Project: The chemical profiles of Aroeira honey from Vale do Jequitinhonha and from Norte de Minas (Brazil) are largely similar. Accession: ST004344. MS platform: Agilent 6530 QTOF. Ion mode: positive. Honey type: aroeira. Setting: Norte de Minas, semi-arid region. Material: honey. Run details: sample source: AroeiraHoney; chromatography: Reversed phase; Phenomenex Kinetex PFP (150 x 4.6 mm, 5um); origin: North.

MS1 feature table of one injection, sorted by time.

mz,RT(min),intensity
279.162,10.61,1.2e3
273.178,10.61,1.1e3
271.087,10.61,9.5e2
251.125,10.62,3.2e3
302.994,10.62,1.3e3
243.119,10.62,9.5e2
173.078,10.63,2.2e3
315.158,10.63,2.1e3
177.022,10.63,2.0e3
460.275,10.63,1.7e3
356.104,10.63,1.7e3
261.126,10.63,1.5e3
225.015,10.63,1.0e3
443.248,10.63,9.6e2
109.065,10.63,3.5e3
235.045,10.63,2.8e3
167.068,10.63,2.6e3
189.048,10.63,2.4e3
363.119,10.63,2.3e3
186.044,10.63,2.2e3
317.118,10.63,1.5e3
213.042,10.63,1.4e3
417.085,10.63,1.4e3
388.127,10.63,1.2e3
401.110,10.63,1.1e3
407.058,10.63,1.1e3
150.092,10.63,9.5e2
446.797,10.63,9.4e2
355.103,10.64,4.1e3
517.224,10.64,2.8e3
268.114,10.64,2.7e3
329.174,10.64,2.4e3
240.996,10.64,1.7e3
361.142,10.64,1.6e3
151.073,10.64,1.5e3
256.966,10.64,1.2e3
327.141,10.64,1.0e3
146.060,10.64,9.6e2
373.181,10.65,1.7e3
107.049,10.65,1.1e3
252.027,10.65,9.9e2
335.100,10.66,2.2e3
395.158,10.66,2.1e3
356.176,10.66,2.0e3
105.032,10.66,1.2e3
133.099,10.66,1.0e3
105.069,10.67,1.7e3
303.144,10.67,1.4e3
441.798,10.67,1.4e3
345.154,10.67,1.2e3
414.268,10.67,1.2e3
371.134,10.67,1.1e3
286.126,10.68,1.6e3
210.124,10.68,1.4e3
477.819,10.68,1.3e3
223.096,10.68,1.1e3
383.159,10.68,9.8e2
152.982,10.68,9.6e2
293.136,10.68,9.4e2
379.100,10.68,2.2e3
363.112,10.68,1.6e3
163.038,10.68,1.3e3
161.059,10.69,2.0e3
179.069,10.69,1.8e3
314.128,10.70,4.1e3
265.057,10.70,2.3e3
329.171,10.70,2.0e3
123.081,10.70,1.9e3
547.333,10.70,1.3e3
167.061,10.70,1.0e3
324.137,10.70,1.0e3
207.031,10.71,3.5e3
223.005,10.71,3.5e3
431.100,10.71,2.9e3
219.057,10.71,2.3e3
151.075,10.71,2.3e3
335.096,10.71,2.3e3
281.035,10.71,2.2e3
135.079,10.71,1.8e3
564.356,10.71,1.5e3
393.297,10.71,1.5e3
119.048,10.71,1.2e3
382.147,10.71,1.0e3
109.012,10.71,9.8e2
303.014,10.71,9.8e2
289.126,10.71,9.7e2
219.061,10.72,2.9e3
112.955,10.72,1.6e3
369.147,10.72,1.5e3
333.004,10.72,1.4e3
134.070,10.72,1.3e3
279.159,10.72,1.2e3
311.101,10.72,1.1e3
281.094,10.73,1.4e3
296.147,10.73,9.9e2
127.036,10.73,9.6e2
133.064,10.73,4.1e3
211.026,10.73,1.5e3
103.053,10.73,1.1e3
144.100,10.73,1.1e3
269.124,10.74,1.2e3
583.292,10.74,1.0e3
148.077,10.74,9.7e2
297.239,10.75,2.1e3
223.093,10.75,1.4e3
245.076,10.75,1.2e3
311.106,10.75,1.0e3
158.059,10.76,2.6e3
365.107,10.76,1.2e3
198.050,10.76,1.2e3
152.903,10.76,1.1e3
214.018,10.76,9.9e2
173.080,10.76,9.6e2
363.134,10.77,3.0e3
176.070,10.77,2.2e3
373.184,10.77,1.9e3
371.128,10.77,1.1e3
109.074,10.78,1.8e3
305.157,10.78,1.2e3
109.028,10.79,1.0e3
216.979,10.79,9.9e2
122.135,10.79,9.8e2
165.054,10.79,1.6e3
183.104,10.79,1.1e3
308.088,10.79,1.0e3
137.964,10.79,9.6e2
371.165,10.80,1.5e3
309.124,10.80,1.1e3
414.267,10.80,1.0e3
110.067,10.80,9.9e2
350.100,10.80,9.6e2
121.100,10.81,1.3e3
369.062,10.81,1.1e3
150.091,10.82,2.4e3
268.117,10.82,2.4e3
135.116,10.82,1.4e3
147.079,10.82,1.2e3
289.123,10.82,1.0e3
245.114,10.83,4.2e3
111.081,10.83,2.2e3
269.135,10.83,1.2e3
122.127,10.83,1.1e3
348.084,10.83,1.0e3
353.152,10.83,1.0e3
204.981,10.83,9.6e2
205.122,10.84,3.5e3
177.126,10.84,2.2e3
163.113,10.84,1.9e3
277.097,10.84,1.7e3
400.216,10.84,1.4e3
122.055,10.84,9.4e2
261.124,10.84,1.7e3
271.114,10.84,1.7e3
187.110,10.84,1.1e3
271.153,10.84,1.0e3
139.074,10.85,1.7e3
150.124,10.85,1.2e3
180.146,10.85,9.8e2
179.143,10.86,2.2e3
339.139,10.86,1.2e3
345.149,10.86,1.0e3
352.209,10.86,9.5e2
143.060,10.86,9.5e2
170.996,10.87,1.2e3
137.963,10.87,9.9e2
275.136,10.88,1.2e3
209.114,10.88,1.2e3
125.096,10.88,1.1e3
331.139,10.88,1.1e3
471.183,10.88,9.4e2
365.116,10.89,3.7e3
923.013,10.89,3.1e3
162.110,10.89,1.1e3
241.141,10.89,9.6e2
175.006,10.90,1.6e3
119.085,10.90,1.3e3
241.103,10.90,1.1e3
399.144,10.90,1.2e3
257.069,10.90,1.0e3
204.979,10.90,1.0e3
504.302,10.91,1.6e3
253.103,10.91,1.5e3
229.134,10.91,1.2e3
167.105,10.91,1.1e3
333.154,10.92,2.6e3
315.155,10.92,2.5e3
118.085,10.92,2.4e3
391.283,10.92,1.2e3
427.099,10.93,2.9e3
167.034,10.93,1.2e3
265.024,10.93,1.1e3
409.090,10.93,1.0e3
138.099,10.93,9.4e2
613.340,10.94,4.0e3
347.203,10.94,2.4e3
387.158,10.94,1.1e3
137.097,10.94,1.1e3
318.165,10.95,2.4e3
217.105,10.95,1.4e3
167.109,10.95,1.1e3
326.143,10.95,1.0e3
271.110,10.95,1.5e3
283.112,10.95,1.5e3
293.125,10.95,1.2e3
205.086,10.95,1.1e3
257.096,10.95,1.1e3
193.049,10.95,9.5e2
279.112,10.96,2.9e3
100.932,10.96,1.4e3
350.101,10.96,1.2e3
311.138,10.96,1.1e3
245.115,10.96,1.0e3
284.124,10.96,1.0e3
120.953,10.96,1.0e3
126.947,10.96,9.7e2
395.160,10.96,9.5e2
263.126,10.97,3.5e3
325.103,10.97,2.3e3
149.059,10.97,2.0e3
279.157,10.97,1.4e3
159.081,10.97,1.3e3
344.131,10.97,1.3e3
376.081,10.97,1.3e3
120.906,10.97,1.2e3
165.054,10.97,1.1e3
319.085,10.98,4.0e3
133.927,10.98,1.8e3
306.133,10.99,1.3e3
329.170,11.00,2.4e3
150.122,11.00,1.7e3
453.342,11.00,1.6e3
371.166,11.00,1.1e3
111.087,11.00,1.1e3
348.089,11.00,1.1e3
244.940,11.00,1.9e3
475.326,11.00,1.5e3
305.154,11.00,1.3e3
149.094,11.00,1.3e3
135.081,11.00,1.2e3
241.068,11.00,1.0e3
261.043,11.00,1.0e3
188.070,11.00,1.0e3
207.029,11.00,9.5e2
321.130,11.01,3.4e3
313.177,11.01,9.4e2
281.135,11.01,9.4e2
247.129,11.02,2.1e3
317.117,11.02,1.4e3
334.155,11.02,1.2e3
268.064,11.02,1.1e3
187.086,11.02,1.0e3
201.122,11.03,1.4e3
152.901,11.03,1.1e3
186.146,11.03,1.1e3
279.158,11.04,1.1e3
335.099,11.05,2.8e3
217.047,11.05,1.8e3
144.044,11.05,1.5e3
317.121,11.05,1.1e3
134.892,11.05,1.0e3
382.147,11.05,1.0e3
152.983,11.05,9.6e2
323.138,11.06,2.6e3
344.149,11.06,1.6e3
135.041,11.06,1.3e3
215.126,11.06,1.1e3
216.978,11.06,1.0e3
393.210,11.06,1.0e3
313.172,11.06,1.0e3
234.149,11.06,9.7e2
309.124,11.06,9.7e2
261.129,11.07,1.5e3
345.151,11.07,1.3e3
239.089,11.07,1.3e3
124.038,11.07,1.1e3
409.085,11.07,1.0e3
173.083,11.07,9.5e2
138.100,11.07,9.4e2
150.127,11.08,1.4e3
348.122,11.09,1.9e3
351.133,11.09,1.3e3
265.022,11.09,1.2e3
333.151,11.10,2.7e3
365.109,11.10,2.6e3
387.095,11.10,2.0e3
121.098,11.10,1.0e3
228.064,11.11,1.1e3
229.142,11.11,9.7e2
247.085,11.11,1.8e3
221.084,11.11,1.4e3
217.051,11.12,1.3e3
209.113,11.12,1.2e3
245.137,11.12,1.1e3
289.127,11.12,1.0e3
285.130,11.13,2.4e3
136.111,11.13,1.7e3
251.126,11.13,1.1e3
137.057,11.13,1.1e3
234.146,11.13,1.0e3
120.044,11.14,1.1e3
405.168,11.15,9.6e2
657.366,11.16,2.4e3
287.146,11.16,1.5e3
231.107,11.16,1.2e3
366.150,11.16,1.2e3
553.285,11.17,4.1e3
340.178,11.17,3.0e3
169.123,11.17,1.6e3
444.242,11.17,1.4e3
201.080,11.17,1.3e3
331.176,11.17,1.1e3
415.127,11.17,1.6e3
194.858,11.17,1.0e3
114.065,11.17,1.0e3
151.111,11.18,3.7e3
265.097,11.18,2.5e3
123.116,11.18,2.4e3
483.178,11.18,1.9e3
371.130,11.18,1.6e3
311.141,11.18,1.2e3
229.138,11.18,1.1e3
120.906,11.18,1.0e3
293.128,11.19,3.9e3
329.167,11.19,2.0e3
182.190,11.19,1.9e3
153.090,11.19,1.7e3
105.034,11.19,1.5e3
127.073,11.19,1.1e3
133.049,11.19,1.0e3
117.110,11.19,9.9e2
387.161,11.20,2.8e3
251.087,11.20,2.4e3
305.063,11.20,2.1e3
165.091,11.20,1.8e3
186.145,11.20,1.4e3
111.090,11.20,1.4e3
109.070,11.21,1.8e3
249.146,11.21,1.4e3
133.100,11.21,1.1e3
420.203,11.21,9.5e2
160.990,11.22,3.0e3
303.144,11.22,1.5e3
137.096,11.22,1.1e3
371.162,11.22,1.4e3
299.142,11.22,1.3e3
349.177,11.22,1.0e3
143.062,11.22,9.7e2
265.140,11.23,2.4e3
135.044,11.23,1.7e3
108.079,11.25,3.8e3
116.974,11.25,1.6e3
111.043,11.25,1.3e3
243.121,11.25,1.2e3
137.058,11.25,1.0e3
239.125,11.26,1.5e3
114.091,11.26,1.3e3
279.153,11.26,1.1e3
255.086,11.26,1.1e3
122.054,11.26,9.9e2
104.107,11.27,1.1e3
135.078,11.27,9.8e2
297.239,11.27,2.3e3
245.081,11.27,1.6e3
144.043,11.27,1.4e3
126.967,11.27,1.2e3
118.064,11.27,1.1e3
149.094,11.27,1.1e3
167.105,11.28,1.5e3
253.104,11.29,2.3e3
317.120,11.29,1.2e3
132.101,11.29,1.0e3
109.101,11.30,2.7e3
446.169,11.30,1.8e3
309.123,11.30,1.2e3
309.130,11.31,1.1e3
151.074,11.31,9.8e2
271.152,11.32,1.8e3
211.130,11.32,1.6e3
299.110,11.32,1.3e3
135.116,11.32,1.2e3
137.058,11.32,1.1e3
217.105,11.32,9.7e2
179.068,11.32,9.6e2
273.101,11.33,1.6e3
136.112,11.33,1.3e3
268.062,11.33,1.1e3
350.104,11.33,1.1e3
289.127,11.33,9.6e2
449.789,11.33,1.5e3
153.129,11.33,1.4e3
144.099,11.33,9.5e2
217.102,11.33,9.4e2
267.115,11.34,4.0e3
179.141,11.34,1.5e3
300.084,11.34,1.2e3
362.190,11.35,3.4e3
701.390,11.35,1.5e3
308.088,11.35,1.5e3
116.931,11.35,1.1e3
234.148,11.35,1.0e3
